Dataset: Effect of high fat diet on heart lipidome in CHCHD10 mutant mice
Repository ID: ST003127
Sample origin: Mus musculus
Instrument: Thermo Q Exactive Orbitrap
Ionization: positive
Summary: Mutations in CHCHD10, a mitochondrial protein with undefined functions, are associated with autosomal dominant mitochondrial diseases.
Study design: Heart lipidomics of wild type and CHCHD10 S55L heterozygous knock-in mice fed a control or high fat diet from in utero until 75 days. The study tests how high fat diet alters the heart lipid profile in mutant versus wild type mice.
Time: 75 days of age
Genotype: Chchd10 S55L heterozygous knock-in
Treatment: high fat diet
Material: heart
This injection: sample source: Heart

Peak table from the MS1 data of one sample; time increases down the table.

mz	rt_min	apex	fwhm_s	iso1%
829.715	22.03	5.8e6	11	47
680.702	22.03	3.7e6	8	46
666.686	22.03	1.0e6	8	48
361.273	22.03	6.2e5	10	-
652.674	22.03	5.3e5	7	44
651.650	22.03	4.3e5	8	-
387.289	22.03	3.9e5	20	-
601.519	22.05	5.3e5	13	50
685.538	22.07	9.3e5	8	57
831.701	22.07	4.9e5	12	-
692.654	22.07	3.6e5	5	-
701.511	22.07	3.0e5	6	-
856.714	22.07	3.0e5	13	61
906.259	22.09	3.7e6	8	-
907.260	22.09	3.5e6	7	86
1028.789	22.09	1.6e6	10	70
1033.744	22.09	9.1e5	8	65
711.554	22.09	8.7e5	7	46
575.503	22.09	4.5e5	12	51
438.379	22.09	2.6e5	66	-
696.613	22.09	2.4e5	9	-
367.320	22.11	4.1e6	8	24
687.533	22.11	1.9e6	9	51
804.683	22.11	1.7e6	11	47
774.356	22.11	8.5e5	7	41
1059.759	22.11	5.7e5	14	76
758.382	22.11	4.3e5	7	-
1142.820	22.11	4.0e5	6	49
756.537	22.11	3.7e5	8	-
649.575	22.13	1.5e6	8	46
635.501	22.13	1.4e6	8	42
730.519	22.13	1.0e6	9	39
597.545	22.13	9.3e5	7	37
732.614	22.13	4.2e5	12	69
713.529	22.13	3.0e5	8	-
880.715	22.13	2.4e5	12	69
736.530	22.13	2.4e5	5	-
661.516	22.15	5.7e6	9	45
313.273	22.15	5.1e6	9	24
623.561	22.15	4.8e6	8	45
753.428	22.15	1.5e6	9	43
1054.805	22.15	1.4e6	15	64
682.634	22.15	7.6e5	8	50
704.505	22.15	4.6e5	8	46
679.563	22.15	4.3e5	11	-
814.687	22.15	3.4e5	8	-
677.000	22.15	2.9e5	51	-
581.551	22.17	4.8e6	8	39
563.539	22.17	3.6e6	9	48
657.580	22.17	2.1e6	8	46
706.681	22.17	1.4e6	8	44
674.607	22.17	1.2e6	9	44
612.607	22.17	9.2e5	8	-
555.535	22.17	6.1e5	7	-
911.730	22.17	3.8e5	13	54
689.589	22.17	3.6e5	9	-
696.649	22.17	2.7e5	7	-
937.745	22.17	2.4e5	21	77
749.749	22.18	4.0e6	11	47
686.584	22.18	3.0e6	9	41
735.733	22.18	2.5e6	12	62
692.665	22.18	1.9e6	11	49
589.555	22.18	1.1e6	14	44
537.522	22.18	8.4e5	8	-
608.568	22.18	7.7e5	13	-
598.577	22.18	7.4e5	13	59
613.610	22.18	6.8e5	9	-
755.588	22.18	4.5e5	12	-
703.501	22.18	3.6e5	8	-
868.677	22.18	3.0e5	11	-
692.618	22.20	4.7e6	8	52
654.639	22.20	1.4e6	9	47
894.694	22.20	5.7e5	12	69
610.612	22.20	3.7e5	8	51
365.305	22.20	3.5e5	7	-
787.639	22.20	2.7e5	9	-
846.694	22.22	4.8e6	9	58
922.725	22.22	9.5e5	8	55
697.574	22.22	9.4e5	9	45
721.718	22.22	7.8e5	12	45
754.654	22.22	6.6e5	12	54
674.644	22.22	4.1e5	8	-
684.650	22.22	3.7e5	9	45
723.733	22.24	4.2e6	8	54
872.709	22.24	3.3e6	11	66
660.569	22.24	2.3e6	9	60
666.648	22.24	1.6e6	9	47
586.592	22.24	1.4e6	8	47
680.665	22.24	1.2e6	7	48
780.670	22.24	1.0e6	11	54
580.602	22.24	8.5e5	8	40
806.686	22.24	7.8e5	9	57
264.268	22.24	6.0e5	9	-
760.620	22.24	4.9e5	8	58
1104.820	22.24	2.4e5	11	-
709.717	22.26	2.9e6	8	50
695.700	22.26	1.0e6	7	49
672.591	22.26	5.4e5	11	-
369.336	22.28	3.8e5	7	-
865.713	22.28	3.0e5	7	67
826.710	22.28	2.7e5	11	-
1007.788	22.28	2.7e5	11	-
843.731	22.30	3.1e6	13	52
824.655	22.30	2.2e6	9	67
898.724	22.30	6.9e5	15	58
624.593	22.30	4.6e5	19	49
809.699	22.30	2.6e5	13	-
694.597	22.32	2.1e6	9	47
668.582	22.32	5.2e5	11	53
846.635	22.32	2.6e5	7	-
720.613	22.34	1.7e6	9	51
716.619	22.34	3.3e5	10	-
909.714	22.34	2.4e5	6	-
749.547	22.36	2.9e6	7	61
980.278	22.36	1.7e6	8	96
771.603	22.36	7.3e5	10	39
786.638	22.36	7.1e5	18	-
765.523	22.36	6.1e5	8	62
645.488	22.36	3.0e5	8	-
773.628	22.36	2.9e5	7	-
577.426	22.36	2.5e5	7	-
961.702	22.38	5.5e5	11	70
800.654	22.38	3.2e5	12	-
768.671	22.40	1.2e6	11	52
659.559	22.40	4.0e5	7	-
626.591	22.40	3.7e5	7	53
535.379	22.40	2.9e5	6	-
820.702	22.40	2.9e5	21	-
627.571	22.40	2.6e5	7	-
878.744	22.40	2.4e5	17	-
904.759	22.42	1.3e6	12	61
794.686	22.42	1.3e6	11	57
830.662	22.42	1.2e6	8	57
680.618	22.42	1.0e6	14	52
930.775	22.42	9.8e5	14	69
1008.798	22.42	5.4e5	8	59
1014.786	22.42	5.0e5	10	77
1035.760	22.42	4.7e5	11	103
982.783	22.42	4.5e5	11	68
628.584	22.42	4.5e5	8	-
793.556	22.42	4.2e5	17	-
1009.744	22.42	2.7e5	6	-
764.522	22.42	2.7e5	13	-
1080.821	22.42	2.5e5	8	61
597.488	22.44	2.9e6	12	46
654.603	22.44	2.2e6	8	48
644.634	22.44	1.7e6	12	56
1030.805	22.44	1.5e6	12	68
674.608	22.44	1.2e6	11	50
812.695	22.44	8.1e5	14	-
1004.789	22.44	6.0e5	7	65
389.305	22.44	5.1e5	13	31
619.567	22.44	4.8e5	11	-
677.662	22.44	3.6e5	8	-
620.573	22.44	3.3e5	7	-
385.273	22.44	2.8e5	13	-
593.550	22.44	2.6e5	9	-
662.644	22.46	3.0e6	11	48
819.625	22.46	1.3e6	8	62
835.601	22.46	9.0e5	8	62
646.611	22.46	6.4e5	8	48
860.707	22.46	5.6e5	8	51
841.681	22.46	5.0e5	7	42
879.744	22.46	4.6e5	13	-
663.949	22.46	3.9e5	39	-
690.637	22.46	3.5e5	6	-
1056.820	22.48	4.5e6	11	67
1061.775	22.48	9.9e5	8	77
797.642	22.48	7.3e5	8	-
1039.792	22.48	5.3e5	8	84
916.677	22.48	4.5e5	8	64
726.639	22.48	3.8e5	6	-
706.633	22.48	3.8e5	9	46
744.648	22.48	3.2e5	14	-
796.632	22.48	2.9e5	13	-
788.893	22.48	2.6e5	6	54
415.211	22.48	2.4e5	22	-
658.610	22.50	3.5e6	7	43
1170.851	22.50	1.8e6	8	73
600.606	22.50	9.6e5	8	54
718.634	22.50	7.9e5	14	61
674.583	22.50	4.7e5	6	60
698.664	22.50	3.7e5	8	47
990.787	22.50	3.3e5	7	-
1153.826	22.50	3.2e5	6	93
825.484	22.50	3.2e5	8	-
1175.808	22.50	2.6e5	5	63
723.733	22.52	3.3e6	7	54
608.670	22.52	3.3e6	8	46
737.748	22.52	3.3e6	7	50
680.665	22.52	2.0e6	7	51
694.681	22.52	1.0e6	8	45
710.722	22.52	6.6e5	7	31
915.783	22.52	5.4e5	18	-
823.714	22.52	4.8e5	8	-
1016.803	22.52	4.4e5	11	67
840.729	22.52	3.9e5	6	-
853.728	22.52	3.5e5	19	-
740.523	22.52	3.5e5	5	-
282.279	22.52	3.2e5	31	-
